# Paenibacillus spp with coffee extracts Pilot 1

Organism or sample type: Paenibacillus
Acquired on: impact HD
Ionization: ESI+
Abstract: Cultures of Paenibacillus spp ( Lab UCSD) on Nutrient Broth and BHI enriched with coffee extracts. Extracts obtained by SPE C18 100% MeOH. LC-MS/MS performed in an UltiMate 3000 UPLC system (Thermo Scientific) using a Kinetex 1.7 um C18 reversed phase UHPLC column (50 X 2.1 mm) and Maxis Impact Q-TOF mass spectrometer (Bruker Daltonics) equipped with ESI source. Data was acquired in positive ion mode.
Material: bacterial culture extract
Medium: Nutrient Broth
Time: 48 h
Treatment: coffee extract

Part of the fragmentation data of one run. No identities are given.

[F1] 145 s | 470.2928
strong (>30%): 183.1293 147.0530 211.1265 129.0768
medium (5-30%): 70.0316 86.0654 110.0435 357.2047 120.0542 260.1458

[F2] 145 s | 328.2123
strong (>30%): 229.1382 70.0315 136.0510 169.1120 129.0769 120.0540 84.0495
medium (5-30%): 110.0433 86.0654 183.1291

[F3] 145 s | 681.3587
strong (>30%): 553.2956 341.1721 681.3594 554.2983
medium (5-30%): 456.2400 244.1139 679.3757 155.0585 286.1632 226.1021

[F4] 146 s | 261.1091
strong (>30%): 120.0543
medium (5-30%): 170.0470 160.0900 103.0256 187.1032 170.0753 86.0292 121.0577 215.1004 68.0157

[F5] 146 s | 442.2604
strong (>30%): 155.0589 169.1122 127.0610 272.1469 197.1096
medium (5-30%): 226.1385 70.0316 254.1352 329.1715 86.0654

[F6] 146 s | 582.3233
strong (>30%): 155.0588 272.1472 127.0609 254.1355 329.1714 582.3229 169.1122
medium (5-30%): 226.1387 197.1095 311.1603

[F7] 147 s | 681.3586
strong (>30%): 341.1726 244.1139 679.3770
medium (5-30%): 342.1755 226.1022 553.2958 681.3660 155.0587 183.1298 286.1272

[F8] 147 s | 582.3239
strong (>30%): 155.0589 127.0610 272.1471 254.1353 329.1718 169.1124
medium (5-30%): 582.3230 226.1385 197.1097 311.1605

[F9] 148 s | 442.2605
strong (>30%): 169.1124 155.0590 127.0610 272.1473 197.1098
medium (5-30%): 226.1385 70.0318 254.1354 329.1719 129.0767

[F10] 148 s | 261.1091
strong (>30%): 120.0543 170.0473
medium (5-30%): 86.0295 170.0751 103.0257 114.0274 261.1094 160.0899 187.1036 121.0576

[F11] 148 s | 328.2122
strong (>30%): 86.0658 70.0319 129.0772 120.0544 215.1213 110.0437 229.1382 84.0494 72.0477 169.1124

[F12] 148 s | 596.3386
strong (>30%): 155.0590 127.0611 169.1124 440.2457 244.1141 254.1358 187.0882 594.3245
medium (5-30%): 325.2129 286.1638

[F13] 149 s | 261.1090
strong (>30%): 120.0543 170.0474
medium (5-30%): 86.0290 114.0277 103.0256 170.0748 261.1092 121.0578 169.0394
weak (<5%): 91.0240

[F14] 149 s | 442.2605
strong (>30%): 169.1122 155.0589 127.0610 272.1468 70.0316
medium (5-30%): 197.1098 129.0766 226.1385 86.0656 183.1293

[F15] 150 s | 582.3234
strong (>30%): 155.0590 127.0608 272.1471 169.1125 254.1353
medium (5-30%): 329.1723 582.3226 129.0765 226.1020 197.1096

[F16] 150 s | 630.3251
strong (>30%): 244.1141 217.1013 411.2538 312.1810 197.1097
medium (5-30%): 318.1553 627.3701 211.1265 630.3248 183.1295

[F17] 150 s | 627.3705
strong (>30%): 244.1141 217.1014 411.2537 312.1809 197.1098
medium (5-30%): 627.3698 318.1553 211.1268 183.1297 169.1123

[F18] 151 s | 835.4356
strong (>30%): 835.4347 511.2482
medium (5-30%): 568.2713 414.1927 155.0589 512.2512 244.1143 569.2737 422.2339 127.0611

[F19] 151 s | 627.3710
strong (>30%): 244.1142 217.1013 411.2534 312.1808 197.1098 318.1552 627.3699 211.1267
medium (5-30%): 183.1292 169.1124

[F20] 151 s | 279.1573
strong (>30%): 86.0655 120.0543
medium (5-30%): 84.0495 129.0768 110.0438 136.0513 103.0252 70.0313 69.0367 170.0387

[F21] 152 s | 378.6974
strong (>30%): 129.0767 110.0435 120.0542 263.1250 84.0495 70.0316 86.0657
medium (5-30%): 166.0395 251.1356 136.0513

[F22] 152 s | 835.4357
strong (>30%): 835.4344 511.2485
medium (5-30%): 568.2712 155.0591 414.1922 512.2506 553.2964 244.1142 127.0611 422.2328

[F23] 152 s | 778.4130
strong (>30%): 778.4114 454.2249 511.2481
medium (5-30%): 155.0590 357.1682 455.2278 127.0610 187.0880 422.2338 394.2373

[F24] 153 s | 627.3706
strong (>30%): 217.1012 244.1137 197.1091 411.2535 155.0588 312.1806 127.0608 183.1294 627.3680 318.1553

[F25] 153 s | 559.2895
strong (>30%): 183.1294 342.1752 200.0845 201.0698 201.0833 218.0967 211.1267 229.0843 104.0244 339.1927

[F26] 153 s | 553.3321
strong (>30%): 244.1141
medium (5-30%): 211.1266 147.0531 183.1293 245.1172 553.3325 227.0865 70.0317
weak (<5%): 130.0246 169.1124

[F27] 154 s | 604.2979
strong (>30%): 261.1094 326.1607 227.0865 233.1125 169.1123 489.2309 197.1098 136.0511 604.2973 360.1833

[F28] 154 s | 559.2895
strong (>30%): 247.0960 155.0589 183.1294 342.1751 129.0768 401.1779 244.1138 200.0844 211.1268 86.0656

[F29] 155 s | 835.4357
strong (>30%): 835.4338 244.1138 511.2484
medium (5-30%): 155.0591 568.2732 341.1720 127.0611 414.1922 553.2953 553.3295

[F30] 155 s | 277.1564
strong (>30%): 211.1264 183.1292 70.0317 86.0654 169.1121 120.0542 130.0247 147.0529 84.0131 244.1138
